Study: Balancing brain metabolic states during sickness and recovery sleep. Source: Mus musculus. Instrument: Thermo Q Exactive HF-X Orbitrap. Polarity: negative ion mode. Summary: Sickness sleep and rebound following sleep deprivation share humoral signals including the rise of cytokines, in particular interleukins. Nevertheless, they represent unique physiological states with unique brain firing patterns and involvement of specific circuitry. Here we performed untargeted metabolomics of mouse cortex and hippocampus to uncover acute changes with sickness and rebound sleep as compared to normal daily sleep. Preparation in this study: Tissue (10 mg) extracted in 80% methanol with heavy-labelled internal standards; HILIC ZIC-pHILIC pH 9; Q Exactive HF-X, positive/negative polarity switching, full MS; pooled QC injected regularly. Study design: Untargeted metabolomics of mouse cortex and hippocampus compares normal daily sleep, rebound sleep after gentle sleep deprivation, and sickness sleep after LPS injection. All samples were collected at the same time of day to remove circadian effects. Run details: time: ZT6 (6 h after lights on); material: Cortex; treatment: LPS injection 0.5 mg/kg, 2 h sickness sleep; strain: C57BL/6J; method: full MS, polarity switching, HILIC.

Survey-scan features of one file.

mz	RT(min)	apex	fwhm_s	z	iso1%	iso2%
165.951	11.84	2.7e5	24	-	-	-
96.969	11.86	2.6e6	22	-	-	-
174.998	11.86	3.3e5	7	-	-	-
454.836	11.86	2.9e5	11	-	-	-
157.123	11.88	4.1e6	15	-	-	-
174.937	11.88	2.0e6	9	-	-	-
354.879	11.88	3.9e5	45	-	-	-
202.943	11.90	2.8e5	25	-	-	-
89.024	11.92	1.3e6	77	-	-	-
256.871	11.92	3.1e5	18	-	-	-
121.029	11.94	4.4e6	26	-	-	-
174.975	11.94	1.8e6	17	-	-	-
147.030	11.94	2.7e5	11	-	-	-
143.108	11.96	3.2e6	7	-	-	-
173.009	11.96	2.9e5	8	-	-	-
129.019	11.97	6.9e5	11	-	-	-
85.029	11.97	4.5e5	138	-	-	-
174.970	11.97	3.9e5	7	-	-	-
93.034	11.99	4.0e6	12	-	-	-
87.045	11.99	3.0e6	9	-	-	-
129.092	11.99	2.2e6	6	-	-	-
174.937	11.99	1.6e6	9	-	-	-
168.991	11.99	1.2e6	8	-	-	-
514.952	11.99	5.8e5	8	-	-	-
156.962	11.99	5.6e5	15	-	-	-
350.974	11.99	3.3e5	13	-	-	-
157.123	12.01	4.2e6	6	-	-	-
338.989	12.01	2.1e6	9	1	9	-
143.108	12.03	3.1e6	7	-	-	-
174.961	12.03	1.9e6	16	-	-	-
156.950	12.03	5.4e5	21	-	-	-
89.024	12.07	1.0e6	4	-	-	-
237.007	12.07	3.4e5	9	-	-	-
138.020	12.09	3.5e6	9	-	-	-
174.952	12.09	2.3e6	34	-	-	-
174.938	12.09	1.7e6	7	-	-	-
96.960	12.09	7.1e5	89	-	-	-
219.175	12.10	3.1e6	7	-	-	-
350.868	12.10	3.1e5	18	-	-	-
115.076	12.12	4.4e6	10	-	-	-
174.961	12.12	2.2e6	44	-	-	-
84.009	12.12	1.7e6	10	-	-	-
334.889	12.14	6.2e5	40	-	-	-
156.931	12.16	4.5e5	12	-	-	-
236.912	12.18	1.4e6	9	-	-	-
88.040	12.18	3.4e5	148	-	-	-
93.034	12.20	4.2e6	29	-	-	-
96.969	12.20	2.3e6	8	-	-	-
156.943	12.20	5.7e5	25	-	-	-
327.839	12.20	3.5e5	31	-	-	-
174.998	12.20	2.7e5	16	-	-	-
138.020	12.22	3.5e6	6	-	-	-
174.938	12.22	1.7e6	13	-	-	-
87.045	12.24	3.0e6	4	-	-	-
84.009	12.24	1.9e6	20	-	-	-
275.882	12.25	5.3e5	80	-	-	-
101.061	12.27	4.2e6	7	-	-	-
174.975	12.27	1.9e6	17	-	-	-
801.822	12.27	3.7e5	75	-	-	-
350.973	12.27	3.6e5	25	-	-	-
174.953	12.29	2.1e6	11	-	-	-
174.944	12.29	6.1e5	7	-	-	-
272.887	12.29	2.9e5	62	-	-	-
121.029	12.31	4.0e6	7	-	-	-
174.914	12.35	2.8e5	35	-	-	-
138.020	12.38	3.7e6	9	-	-	-
129.092	12.38	2.4e6	38	-	-	-
174.976	12.38	1.2e6	4	-	-	-
178.915	12.38	8.5e5	17	-	-	-
121.029	12.40	4.0e6	6	-	-	-
336.869	12.40	3.1e6	19	-	-	-
358.838	12.40	5.0e5	19	1	14	-
890.787	12.40	3.5e5	81	-	-	-
174.285	12.40	2.9e5	28	-	-	-
101.061	12.42	4.4e6	28	-	-	-
219.175	12.42	3.0e6	19	-	-	-
512.832	12.42	9.5e5	19	-	-	-
350.908	12.42	6.1e5	27	-	-	-
157.123	12.44	4.4e6	19	-	-	-
138.020	12.44	3.6e6	7	-	-	-
73.029	12.44	2.0e6	33	-	-	-
174.938	12.46	1.6e6	11	-	-	-
156.942	12.48	6.4e5	8	-	-	-
156.930	12.48	4.9e5	19	-	-	-
350.866	12.48	3.0e5	34	-	-	-
87.045	12.50	3.3e6	21	-	-	-
143.108	12.50	3.2e6	13	-	-	-
96.969	12.50	2.1e6	4	-	-	-
89.024	12.50	1.3e6	74	-	-	-
121.029	12.53	3.9e6	7	-	-	-
138.020	12.55	3.9e6	24	-	-	-
219.175	12.55	2.9e6	11	-	-	-
174.966	12.55	3.9e5	15	-	-	-
93.034	12.57	3.8e6	12	-	-	-
174.938	12.57	1.5e6	4	-	-	-
350.909	12.57	5.6e5	26	-	-	-
174.977	12.59	5.8e5	9	-	-	-
156.930	12.59	4.7e5	16	-	-	-
165.041	12.59	3.7e5	27	-	-	-
170.997	12.61	3.2e5	136	-	-	-
713.840	12.61	2.8e5	18	-	-	-
96.969	12.65	2.3e6	13	-	-	-
84.009	12.65	1.7e6	6	1	6	-
350.910	12.65	5.8e5	15	-	-	-
802.804	12.65	3.3e5	11	-	-	-
116.928	12.65	2.7e5	53	-	-	-
87.045	12.67	3.3e6	10	-	-	-
112.985	12.67	6.5e5	426	-	-	-
158.127	12.67	4.9e5	226	-	-	-
496.026	12.68	5.0e5	9	-	-	-
727.797	12.68	2.8e5	99	-	-	-
157.123	12.72	4.1e6	11	-	-	-
320.062	12.72	5.4e5	9	-	-	-
84.009	12.74	1.9e6	24	-	-	-
93.034	12.76	3.9e6	6	-	-	-
129.092	12.76	2.4e6	18	-	-	-
166.994	12.76	1.4e6	15	-	-	-
101.061	12.80	4.0e6	10	-	-	-
174.975	12.80	1.4e6	21	-	-	-
218.898	12.80	3.4e5	18	-	-	-
174.961	12.82	1.5e6	19	-	-	-
237.908	12.82	8.7e5	10	-	-	-
350.932	12.82	4.3e5	40	-	-	-
128.035	12.83	4.5e6	8	1	7	-
219.175	12.83	2.9e6	4	-	-	-
73.029	12.83	1.7e6	4	-	-	-
143.108	12.85	3.2e6	16	-	-	-
176.961	12.85	2.9e6	13	-	-	-
138.020	12.87	3.7e6	9	-	-	-
174.968	12.87	4.0e5	8	-	-	-
358.906	12.89	8.5e5	253	-	-	-
219.175	12.91	2.8e6	7	-	-	-
73.029	12.91	1.8e6	8	-	-	-
350.908	12.93	5.1e5	40	-	-	-
534.870	12.93	4.2e5	129	-	-	-
143.108	12.95	3.1e6	4	-	-	-
87.045	12.95	3.1e6	10	-	-	-
350.909	12.95	5.0e5	44	-	-	-
121.029	12.96	4.0e6	15	-	-	-
112.937	12.96	1.3e6	11	-	-	-
156.963	12.96	3.8e5	12	-	-	-
93.034	12.98	3.8e6	16	-	-	-
174.976	12.98	1.1e6	8	-	-	-
288.901	12.98	4.1e5	12	-	-	-
94.990	13.00	4.5e6	6	-	-	-
138.020	13.00	3.6e6	4	-	-	-
129.092	13.02	2.4e6	7	-	-	-
174.962	13.04	8.1e5	19	-	-	-
156.951	13.04	2.8e5	12	-	-	-
87.045	13.06	3.2e6	13	-	-	-
219.175	13.06	2.8e6	10	-	-	-
174.938	13.06	1.4e6	9	-	-	-
165.041	13.06	3.5e5	57	-	-	-
350.867	13.06	3.0e5	25	-	-	-
143.108	13.08	2.9e6	13	-	-	-
174.952	13.08	1.7e6	21	-	-	-
158.433	13.08	2.9e5	9	-	-	-
157.123	13.10	4.1e6	13	-	-	-
317.874	13.10	1.4e6	10	-	-	-
174.970	13.10	4.0e5	39	-	-	-
889.805	13.10	3.7e5	29	-	-	-
174.977	13.11	6.8e5	8	-	-	-
138.020	13.13	3.7e6	9	-	-	-
129.092	13.13	2.3e6	6	-	-	-
84.009	13.13	1.8e6	6	-	-	-
174.961	13.13	1.6e6	95	-	-	-
350.933	13.13	5.1e5	44	-	-	-
156.950	13.13	4.6e5	40	-	-	-
96.969	13.15	2.3e6	29	-	-	-
101.061	13.19	4.4e6	22	-	-	-
128.035	13.19	4.0e6	11	-	-	-
84.009	13.19	1.8e6	11	-	-	-
166.994	13.19	1.6e6	4	-	-	-
76.970	13.19	2.8e5	117	-	-	-
138.020	13.21	3.7e6	7	-	-	-
151.040	13.21	7.4e5	435	-	-	-
713.841	13.21	2.8e5	25	-	-	-
94.990	13.23	4.3e6	9	-	-	-
93.034	13.23	4.0e6	13	-	-	-
143.108	13.23	3.1e6	15	-	-	-
174.975	13.23	1.3e6	12	-	-	-
174.964	13.25	5.5e5	34	-	-	-
902.758	13.25	3.8e5	107	-	-	-
87.045	13.26	3.2e6	8	-	-	-
166.994	13.26	1.4e6	7	-	-	-
174.965	13.26	3.1e5	17	-	-	-
174.975	13.30	1.3e6	7	-	-	-
156.962	13.30	4.1e5	9	-	-	-
350.973	13.30	2.9e5	17	-	-	-
138.020	13.32	3.6e6	4	-	-	-
96.970	13.32	2.0e6	11	-	-	-
174.939	13.32	9.1e5	6	-	-	-
157.123	13.34	4.1e6	22	-	-	-
96.970	13.34	1.9e6	3	-	-	-
234.936	13.34	6.3e5	40	-	-	-
397.840	13.34	5.0e5	8	-	-	-
174.976	13.36	1.1e6	6	-	-	-
350.937	13.36	2.8e5	30	-	-	-
174.938	13.38	1.2e6	15	-	-	-
156.930	13.38	4.0e5	13	-	-	-
101.061	13.40	4.0e6	6	-	-	-
219.175	13.40	2.9e6	19	-	-	-
87.045	13.40	2.9e6	6	-	-	-
129.092	13.40	2.4e6	18	-	-	-
174.952	13.40	1.5e6	10	-	-	-
166.994	13.43	1.4e6	9	-	-	-
165.019	13.43	3.7e5	15	-	-	-
128.035	13.45	3.7e6	9	-	-	-
138.020	13.47	3.8e6	8	-	-	-
121.029	13.47	3.8e6	4	-	-	-
84.009	13.47	1.7e6	9	-	-	-
87.045	13.51	3.1e6	9	-	-	-
145.098	13.51	5.6e5	11	-	-	-
156.943	13.51	4.4e5	33	-	-	-
350.909	13.51	4.3e5	28	-	-	-
156.962	13.51	4.1e5	11	-	-	-
775.903	13.51	3.0e5	11	-	-	-
350.974	13.51	2.7e5	16	-	-	-
143.108	13.53	3.1e6	15	-	-	-
96.969	13.53	1.9e6	6	-	-	-
863.885	13.53	3.0e5	10	-	-	-
219.175	13.54	2.9e6	8	-	-	-
129.092	13.54	2.4e6	7	-	-	-
128.035	13.56	4.1e6	7	-	-	-
174.976	13.56	1.2e6	10	-	-	-
73.029	13.58	1.8e6	17	-	-	-
118.942	13.60	1.5e6	3	-	-	-
174.952	13.62	1.6e6	22	-	-	-
174.938	13.62	1.4e6	11	-	-	-
166.994	13.64	1.4e6	22	-	-	-
174.943	13.64	3.2e5	13	-	-	-
219.175	13.66	3.0e6	4	-	-	-
165.019	13.68	4.0e5	12	-	-	-
87.045	13.71	3.1e6	13	-	-	-
414.856	13.71	1.5e6	10	-	-	-
478.791	13.71	8.0e5	8	-	-	-
512.832	13.71	7.8e5	11	-	-	-
174.949	13.71	4.8e5	8	-	-	-
654.755	13.71	2.7e5	7	-	-	-
101.061	13.73	4.3e6	19	-	-	-
73.029	13.73	2.0e6	15	-	-	-
174.974	13.73	1.2e6	6	-	-	-
117.019	13.73	4.1e5	494	-	-	-
121.029	13.75	4.0e6	19	-	-	-
398.824	13.77	4.3e6	9	-	-	-
143.108	13.77	3.1e6	13	-	-	-
198.908	13.77	9.8e5	9	-	-	-
87.045	13.79	3.3e6	11	-	-	-
219.175	13.79	2.8e6	25	-	-	-
174.943	13.79	3.4e5	9	-	-	-
174.970	13.79	3.2e5	19	-	-	-
101.061	13.81	3.9e6	4	-	-	-
129.092	13.81	2.5e6	35	-	-	-
84.009	13.81	1.9e6	26	-	-	-
174.975	13.81	1.2e6	7	-	-	-
156.961	13.81	3.9e5	16	-	-	-
516.804	13.83	3.4e5	12	-	-	-
94.990	13.84	4.0e6	16	1	1	-
128.035	13.84	3.8e6	8	-	-	-
138.020	13.84	3.5e6	7	-	-	-
494.822	13.84	2.1e6	9	-	-	-
670.787	13.84	1.3e6	10	-	-	-
79.715	13.84	3.4e5	9	-	-	-
774.800	13.84	2.8e5	9	-	-	-
115.076	13.86	4.4e6	24	-	-	-
93.034	13.86	3.8e6	7	-	-	-
174.977	13.86	9.9e5	11	-	-	-
862.783	13.86	3.0e5	10	-	-	-
174.953	13.88	1.5e6	8	-	-	-
173.104	13.90	2.4e6	7	1	6	-
73.029	13.92	1.9e6	9	-	-	-
101.061	13.94	4.3e6	9	-	-	-
176.961	13.94	2.3e6	26	-	-	-
131.082	13.94	4.2e5	12	-	-	-
525.032	13.94	2.8e5	10	-	-	-
128.035	13.96	4.1e6	8	-	-	-
143.108	13.96	3.1e6	7	-	-	-
173.104	13.96	2.6e6	7	1	5	-
700.997	13.96	3.5e5	11	-	-	-
87.045	13.98	3.0e6	4	-	-	-
84.009	13.98	2.0e6	19	-	-	-
183.112	13.98	1.9e6	9	-	-	-
156.942	14.01	4.8e5	20	-	-	-
138.093	14.01	3.0e5	11	-	-	-
143.108	14.05	2.8e6	7	-	-	-
73.029	14.05	1.8e6	9	-	-	-
174.952	14.05	1.5e6	19	-	-	-
196.938	14.05	1.1e6	125	-	-	-
174.964	14.05	4.5e5	19	-	-	-
350.908	14.05	4.3e5	28	-	-	-
157.123	14.07	4.0e6	36	-	-	-
121.029	14.07	3.7e6	4	-	-	-
96.970	14.07	2.0e6	29	-	-	-
174.975	14.07	1.3e6	8	-	-	-
350.974	14.07	2.8e5	24	-	-	-
165.019	14.09	4.1e5	33	-	-	-
94.990	14.13	3.5e6	7	-	-	-
101.061	14.14	4.1e6	18	-	-	-
138.020	14.14	3.8e6	16	-	-	-
87.045	14.14	3.1e6	11	-	-	-
73.029	14.14	1.9e6	6	-	-	-
93.034	14.16	3.8e6	18	-	-	-
115.040	14.16	9.1e5	69	-	-	-
350.867	14.16	2.9e5	11	-	-	-
166.994	14.18	1.4e6	13	-	-	-
174.938	14.18	1.3e6	11	-	-	-
156.950	14.18	4.7e5	19	-	-	-
156.930	14.18	4.0e5	11	-	-	-
156.942	14.20	4.7e5	13	-	-	-
174.969	14.20	3.9e5	13	-	-	-
174.943	14.20	3.6e5	19	-	-	-
219.175	14.22	3.1e6	9	-	-	-
143.108	14.22	3.0e6	7	-	-	-
174.975	14.22	1.2e6	6	-	-	-
802.805	14.22	2.8e5	22	-	-	-
115.076	14.24	4.3e6	11	-	-	-
87.045	14.24	3.0e6	12	-	-	-
93.001	14.24	7.6e5	7	-	-	-
966.796	14.24	4.6e5	52	-	-	-
93.034	14.26	3.7e6	8	-	-	-
174.939	14.26	8.6e5	7	-	-	-
112.051	14.28	9.7e5	7	-	-	-
138.020	14.31	3.5e6	9	-	-	-
129.092	14.31	2.2e6	10	-	-	-
157.123	14.33	3.8e6	15	-	-	-
89.024	14.33	1.0e6	12	-	-	-
902.758	14.33	3.7e5	102	-	-	-
101.061	14.35	4.0e6	6	-	-	-
94.990	14.35	3.6e6	9	-	-	-
219.175	14.35	3.0e6	12	-	-	-
84.009	14.35	1.7e6	31	-	-	-
357.910	14.35	2.7e5	101	-	-	-
128.035	14.37	3.4e6	10	-	-	-
112.051	14.37	1.0e6	6	-	-	-
165.041	14.37	4.4e5	40	-	-	-
174.975	14.39	1.3e6	7	-	-	-
350.973	14.39	2.7e5	17	-	-	-
138.020	14.41	3.6e6	8	-	-	-
174.939	14.41	7.9e5	4	-	-	-
129.092	14.42	2.3e6	11	-	-	-
156.963	14.44	3.3e5	9	-	-	-
890.787	14.44	3.0e5	54	-	-	-
87.045	14.46	3.0e6	8	-	-	-
174.976	14.46	1.0e6	7	-	-	-
174.970	14.46	2.8e5	19	-	-	-
174.938	14.48	1.3e6	8	-	-	-
350.908	14.48	4.5e5	33	-	-	-
156.930	14.48	4.2e5	9	-	-	-
350.867	14.48	2.7e5	18	-	-	-
234.936	14.50	6.0e5	71	-	-	-
121.029	14.52	3.8e6	10	-	-	-
94.990	14.52	3.3e6	11	-	-	-
219.175	14.52	2.7e6	7	-	-	-
157.123	14.54	3.7e6	7	-	-	-
93.034	14.54	3.6e6	11	-	-	-
128.035	14.54	3.4e6	8	-	-	-
176.961	14.54	2.3e6	17	-	-	-
96.969	14.54	1.9e6	7	-	-	-
166.994	14.54	1.3e6	10	-	-	-
115.040	14.56	9.1e5	30	-	-	-
726.795	14.57	2.5e6	110	1	12	7
550.830	14.57	8.2e5	215	-	-	-
128.035	14.59	3.3e6	10	-	-	-
87.045	14.59	2.9e6	8	-	-	-
166.994	14.59	1.4e6	7	-	-	-
143.108	14.61	3.0e6	12	-	-	-
94.990	14.63	3.0e6	4	-	-	-
176.961	14.63	2.1e6	31	-	-	-
174.952	14.63	1.4e6	27	-	-	-
174.953	14.63	1.4e6	18	-	-	-
156.943	14.63	4.3e5	13	-	-	-
350.909	14.63	4.2e5	57	-	-	-
350.910	14.63	4.2e5	24	-	-	-
156.930	14.63	4.0e5	6	-	-	-
89.024	14.65	9.6e5	9	-	-	-
238.892	14.67	3.6e6	62	-	-	-
138.020	14.69	3.7e6	6	-	-	-
96.970	14.69	1.8e6	12	-	-	-
174.975	14.69	1.3e6	7	-	-	-
374.866	14.69	9.0e5	117	-	-	-
156.949	14.69	4.0e5	17	-	-	-
350.930	14.69	3.8e5	24	-	-	-
174.965	14.69	3.0e5	13	-	-	-
94.990	14.72	3.4e6	17	-	-	-
87.045	14.72	3.1e6	17	-	-	-
165.019	14.72	3.9e5	163	-	-	-
174.976	14.74	9.3e5	7	-	-	-
101.061	14.76	4.1e6	9	-	-	-
174.938	14.76	1.2e6	16	-	-	-
156.930	14.76	3.8e5	10	-	-	-
174.961	14.78	1.3e6	70	-	-	-
121.029	14.80	4.0e6	18	-	-	-
128.035	14.80	3.0e6	6	-	-	-
219.175	14.80	2.8e6	17	-	-	-
129.092	14.80	2.3e6	3	-	-	-
89.024	14.80	9.8e5	8	1	5	-
174.937	14.80	8.7e5	6	-	-	-
78.959	14.82	4.5e6	8	-	-	-
115.076	14.82	4.4e6	21	-	-	-
138.020	14.82	3.7e6	7	-	-	-
